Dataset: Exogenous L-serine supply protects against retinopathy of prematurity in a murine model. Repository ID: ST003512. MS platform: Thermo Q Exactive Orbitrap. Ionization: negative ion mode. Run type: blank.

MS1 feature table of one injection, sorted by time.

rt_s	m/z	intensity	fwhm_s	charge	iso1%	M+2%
1194	84.7934	5.9e3	15	-	-	-
1194	163.1113	5.6e3	54	-	-	-
1196	258.9566	6.5e3	68	-	-	-
1196	78.3944	6.2e3	15	-	-	-
1197	147.0282	9.2e3	21	-	-	-
1197	134.8647	5.7e3	41	-	-	-
1197	152.9256	5.6e3	17	-	-	-
1198	184.9928	1.9e4	273	-	-	-
1200	210.9124	3.0e4	222	-	-	-
1200	167.9856	7.0e3	103	-	-	-
1200	78.3951	6.5e3	57	-	-	-
1201	172.9156	2.9e4	22	-	-	-
1201	198.9896	2.0e4	266	-	-	-
1201	173.9605	6.3e3	19	-	-	-
1203	94.9628	3.1e4	16	-	-	-
1203	119.0236	5.6e3	10	-	-	-
1204	122.0345	2.3e4	44	-	-	-
1204	136.0501	1.9e4	45	-	-	-
1204	81.0445	1.3e4	94	-	-	-
1204	150.0657	1.2e4	41	-	-	-
1204	154.9813	1.2e4	45	-	-	-
1204	147.0661	1.1e4	48	-	-	-
1204	108.0189	1.1e4	23	-	-	-
1204	159.0662	1.1e4	10	-	-	-
1204	149.0453	9.7e3	12	-	-	-
1204	119.0393	9.6e3	44	-	-	-
1204	172.0613	9.5e3	11	-	-	-
1204	121.0392	8.6e3	37	-	-	-
1204	107.0237	8.5e3	22	-	-	-
1204	161.0450	6.6e3	25	-	-	-
1204	188.0563	5.9e3	27	-	-	-
1205	175.0608	9.5e3	22	-	-	-
1205	214.0720	5.8e3	90	-	-	-
1208	78.3962	5.5e3	17	-	-	-
1209	137.0261	1.9e4	210	-	-	-
1209	84.7939	5.9e3	12	-	-	-
1211	272.8751	5.8e3	15	-	-	-
1212	190.9291	1.1e4	98	-	-	-
1212	277.9992	5.4e3	178	-	-	-
1214	176.9277	2.2e4	48	-	-	-
1215	312.8975	1.5e4	205	-	-	-
1215	270.8793	8.7e3	88	-	-	-
1215	147.0282	8.2e3	10	-	-	-
1216	244.9597	2.5e4	286	-	-	-
1216	105.0444	1.3e4	83	-	-	-
1216	195.9379	1.2e4	229	-	-	-
1218	120.0552	1.9e4	84	-	-	-
1218	168.9792	1.9e4	286	-	-	-
1218	187.0611	1.1e4	25	-	-	-
1218	162.0658	1.0e4	73	-	-	-
1218	118.9926	8.4e3	22	-	-	-
1218	201.0766	7.1e3	33	-	-	-
1218	139.9975	5.6e3	22	-	-	-
1218	200.0563	5.6e3	26	-	-	-
1219	168.9472	2.1e4	247	-	-	-
1219	76.9810	8.7e3	79	-	-	-
1222	147.0285	7.8e3	10	-	-	-
1222	173.9605	7.6e3	58	-	-	-
1222	88.5002	6.0e3	43	-	-	-
1222	69.9260	5.7e3	37	-	-	-
1223	226.9491	1.3e4	247	-	-	-
1223	160.0501	7.8e3	44	-	-	-
1225	133.0505	2.1e4	28	-	-	-
1225	157.0505	1.7e4	35	-	-	-
1225	90.0085	1.5e4	54	-	-	-
1225	133.0392	7.1e3	21	-	-	-
1225	144.0552	6.7e3	37	-	-	-
1225	89.0132	6.6e3	14	-	-	-
1225	93.0081	6.3e3	10	-	-	-
1225	196.0613	6.2e3	21	-	-	-
1225	116.0240	6.0e3	21	-	-	-
1225	222.0718	5.7e3	133	-	-	-
1226	167.9818	2.9e4	288	-	-	-
1226	149.0454	9.1e3	15	-	-	-
1226	204.9381	8.3e3	29	-	-	-
1227	110.0346	1.6e4	87	-	-	-
1227	202.0720	9.7e3	10	-	-	-
1227	76.9566	8.8e3	62	-	-	-
1229	94.9623	3.5e4	17	-	-	-
1229	147.0283	8.0e3	18	-	-	-
1230	94.9956	3.4e4	19	-	-	-
1230	250.9050	1.5e4	171	-	-	-
1230	198.0770	6.0e3	73	-	-	-
1230	313.1737	5.9e3	17	-	-	-
1232	121.0505	2.1e4	83	-	-	-
1232	305.0464	9.0e3	28	-	-	-
1232	119.0235	7.7e3	10	-	-	-
1233	120.0189	3.3e4	99	-	-	-
1233	132.0844	5.8e3	14	-	-	-
1234	121.0196	6.7e3	15	-	-	-
1236	94.9628	3.4e4	22	-	-	-
1236	197.9961	1.1e4	218	-	-	-
1236	174.9730	5.8e3	99	-	-	-
1237	398.8230	1.3e4	10	-	-	-
1237	254.8734	6.4e3	19	-	-	-
1238	172.9161	2.2e4	18	-	-	-
1238	154.9118	7.8e3	18	-	-	-
1240	131.0349	3.5e4	28	-	-	-
1240	132.0552	3.4e4	83	-	-	-
1240	163.0610	3.0e4	33	-	-	-
1240	91.0289	2.8e4	33	-	-	-
1240	134.0346	2.3e4	10	-	-	-
1240	172.9972	2.0e4	47	-	-	-
1240	118.0396	1.7e4	73	-	-	-
1240	130.0396	1.5e4	28	-	-	-
1240	171.0663	1.4e4	32	-	-	-
1240	186.0770	1.4e4	33	-	-	-
1240	175.0611	1.4e4	10	-	-	-
1240	124.0501	1.0e4	36	-	-	-
1240	149.0455	9.3e3	19	-	-	-
1240	189.0768	8.8e3	29	-	-	-
1240	190.0719	7.8e3	28	-	-	-
1240	228.0877	7.2e3	11	-	-	-
1240	125.0342	7.2e3	29	-	-	-
1240	146.0709	6.6e3	23	-	-	-
1240	184.0614	6.1e3	18	-	-	-
1240	166.0607	6.0e3	35	-	-	-
1240	216.0877	5.9e3	40	-	-	-
1240	173.0454	5.5e3	25	-	-	-
1240	97.0393	5.5e3	37	-	-	-
1241	148.0501	2.5e4	30	-	-	-
1241	92.0241	1.4e4	83	-	-	-
1241	123.0549	1.1e4	83	-	-	-
1241	177.0767	9.9e3	36	-	-	-
1241	95.0237	9.7e3	24	-	-	-
1241	138.0658	6.8e3	15	-	-	-
1241	135.0298	6.6e3	28	-	-	-
1241	161.0452	6.5e3	11	-	-	-
1243	172.9276	1.4e4	221	-	-	-
1245	278.8800	9.8e3	41	-	-	-
1245	256.9011	9.3e3	168	-	-	-
1245	338.8586	8.3e3	15	-	-	-
1245	118.9926	6.8e3	18	-	-	-
1247	94.9961	3.4e4	14	-	-	-
1251	147.0283	5.8e3	8	-	-	-
1252	68.0129	6.5e3	19	-	-	-
1254	149.0452	5.7e3	21	-	-	-
1256	316.8765	1.0e4	155	-	-	-
1256	224.9145	9.9e3	47	-	-	-
1258	148.9716	1.4e4	57	-	-	-
1259	156.9535	3.0e4	240	-	-	-
1259	147.0283	6.7e3	19	-	-	-
1261	94.9962	2.9e4	10	-	-	-
1262	136.9350	1.4e4	47	-	-	-
1263	222.9135	3.4e4	195	-	-	-
1263	196.9342	1.4e4	94	-	-	-
1265	274.9237	7.9e3	59	-	-	-
1266	216.9204	1.4e4	240	-	-	-
1266	300.9029	1.3e4	66	-	-	-
1266	118.9920	9.1e3	17	-	-	-
1266	76.9565	8.0e3	18	-	-	-
1266	158.9426	5.7e3	40	-	-	-
1266	272.9204	5.5e3	47	-	-	-
1267	94.9622	3.3e4	12	-	-	-
1267	172.9153	1.9e4	14	-	-	-
1267	154.9110	9.1e3	14	-	-	-
1267	149.0453	5.4e3	29	-	-	-
1270	178.9822	2.9e4	59	-	-	-
1270	114.9003	1.0e4	113	-	-	-
1270	119.0234	7.5e3	19	-	-	-
1272	94.9959	3.3e4	10	-	-	-
1272	234.9310	3.1e4	261	-	-	-
1272	119.0389	9.4e3	10	-	-	-
1272	180.9900	7.6e3	58	-	-	-
1278	94.9962	3.0e4	5	-	-	-
1278	172.9983	1.3e4	5	-	-	-
1278	178.9614	6.0e3	119	-	-	-
1280	323.1446	5.7e3	29	-	-	-
1281	166.9559	1.6e4	57	-	-	-
1281	147.0281	5.6e3	15	-	-	-
1283	94.9620	2.7e4	14	-	-	-
1285	262.9062	2.7e4	62	-	-	-
1285	78.3947	6.4e3	24	-	-	-
1287	94.9625	3.2e4	6	-	-	-
1287	76.9565	8.0e3	25	-	-	-
1287	154.9110	7.9e3	32	-	-	-
1288	228.9568	9.3e3	66	-	-	-
1288	118.9920	9.1e3	30	-	-	-
1289	94.9957	3.2e4	14	-	-	-
1289	268.9232	2.9e4	41	-	-	-
1289	207.8285	1.2e4	33	-	-	-
1289	222.9255	1.0e4	59	-	-	-
1289	146.9644	7.1e3	50	-	-	-
1289	362.8772	6.5e3	47	-	-	-
1289	121.0197	6.2e3	29	-	-	-
1289	294.9286	6.0e3	47	-	-	-
1291	334.8949	2.9e4	37	-	-	-
1291	328.8779	1.4e4	54	-	-	-
1291	288.8854	6.0e3	22	-	-	-
1291	88.5011	5.4e3	51	-	-	-
1292	294.9023	3.4e4	41	-	-	-
1292	322.8848	1.3e4	50	-	-	-
1292	400.8667	1.2e4	36	-	-	-
1292	256.9130	9.9e3	69	-	-	-
1294	262.9181	6.1e3	50	-	-	-
1296	94.9620	2.5e4	7	-	-	-
1296	416.8406	1.3e4	25	-	-	-
1298	203.8330	3.4e4	436	-	-	-
1298	350.8688	2.4e4	39	-	-	-
1298	147.0284	5.6e3	13	-	-	-
